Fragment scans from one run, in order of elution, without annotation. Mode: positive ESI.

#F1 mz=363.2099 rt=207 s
```text
> 145.0688 = 9
> 172.0907 = 10
> 207.0997 = 56
> 261.1468 = 22
> 271.0953 = 9
> 319.1501 = 11
> 331.1888 = 24
> 361.1969 = 56
> 361.2316 = 19
> 363.2132 = 100
```

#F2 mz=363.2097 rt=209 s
```text
> 177.0871 = 8
> 207.0981 = 16
> 260.1317 = 6
> 261.1441 = 5
> 302.9547 = 5
> 319.1493 = 13
> 331.1842 = 9
> 361.1983 = 26
> 361.2390 = 8
> 363.2151 = 100
```

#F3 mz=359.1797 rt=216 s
```text
> 135.0823 = 71
> 185.1248 = 84
> 187.0089 = 84
> 209.1148 = 68
> 227.1182 = 100
> 282.9974 = 95
> 299.9172 = 75
> 300.9211 = 75
> 313.2006 = 81
> 339.8745 = 86
```

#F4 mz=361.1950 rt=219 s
```text
> 192.9511 = 3
> 221.1207 = 3
> 281.1725 = 3
> 285.1448 = 2
> 294.0183 = 2
> 300.8836 = 2
> 303.1595 = 3
> 359.1802 = 9
> 359.2137 = 5
> 361.1985 = 100
```

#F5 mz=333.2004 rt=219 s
```text
> 206.9678 = 9
> 222.9089 = 9
> 229.1327 = 13
> 251.1804 = 11
> 294.9132 = 10
> 305.8930 = 10
> 316.7192 = 12
> 331.1982 = 10
> 331.6548 = 10
> 333.2023 = 100
```

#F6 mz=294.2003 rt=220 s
```text
> 107.0842 = 27
> 109.1046 = 21
> 125.0959 = 24
> 149.0966 = 29
> 158.9696 = 26
> 165.0912 = 21
> 214.1212 = 99
> 215.1210 = 22
> 275.2017 = 100
> 276.2017 = 38
```

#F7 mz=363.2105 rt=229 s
```text
> 112.0788 = 1
> 150.0955 = 1
> 182.0937 = 1
> 223.1347 = 1
> 235.1308 = 2
> 261.1388 = 1
> 301.1804 = 1
> 302.0446 = 1
> 361.1969 = 17
> 363.2155 = 100
```

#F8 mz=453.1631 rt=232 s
```text
> 181.8681 = 5
> 231.1313 = 5
> 233.1206 = 6
> 235.2055 = 5
> 282.1713 = 5
> 311.1577 = 5
> 315.0705 = 5
> 398.4130 = 6
> 413.2680 = 6
> 453.1683 = 100
```

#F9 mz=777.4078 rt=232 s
```text
> 258.1135 = 5
> 363.2141 = 22
> 364.2113 = 9
> 366.2052 = 5
> 375.1566 = 4
> 436.2993 = 4
> 437.1924 = 100
> 438.1953 = 21
> 439.1989 = 8
> 686.4278 = 5
```

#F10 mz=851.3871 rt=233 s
```text
> 204.1169 = 7
> 241.1039 = 7
> 362.8494 = 6
> 437.1919 = 100
> 437.2896 = 7
> 438.1934 = 31
> 438.3038 = 6
> 439.1965 = 13
> 671.1147 = 7
> 786.7726 = 6
```

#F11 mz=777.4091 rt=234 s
```text
> 235.1365 = 10
> 361.1997 = 6
> 363.2128 = 43
> 364.2180 = 10
> 365.2241 = 6
> 437.1932 = 100
> 438.1971 = 29
> 439.1877 = 9
> 456.3292 = 5
> 640.4036 = 5
```

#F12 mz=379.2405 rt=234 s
```text
> 127.0781 = 9
> 231.1444 = 8
> 235.1318 = 8
> 249.1526 = 9
> 279.2034 = 8
> 305.2177 = 13
> 335.1760 = 8
> 351.1880 = 8
> 377.2280 = 38
> 379.2431 = 100
```

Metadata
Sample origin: Cyanobacteria
Instrument: maXis
Preparation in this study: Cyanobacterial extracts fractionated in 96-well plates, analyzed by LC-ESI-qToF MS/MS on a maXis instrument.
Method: LC-ESI-qToF MS/MS, maXis
Project: Cyanobacteria
Accession: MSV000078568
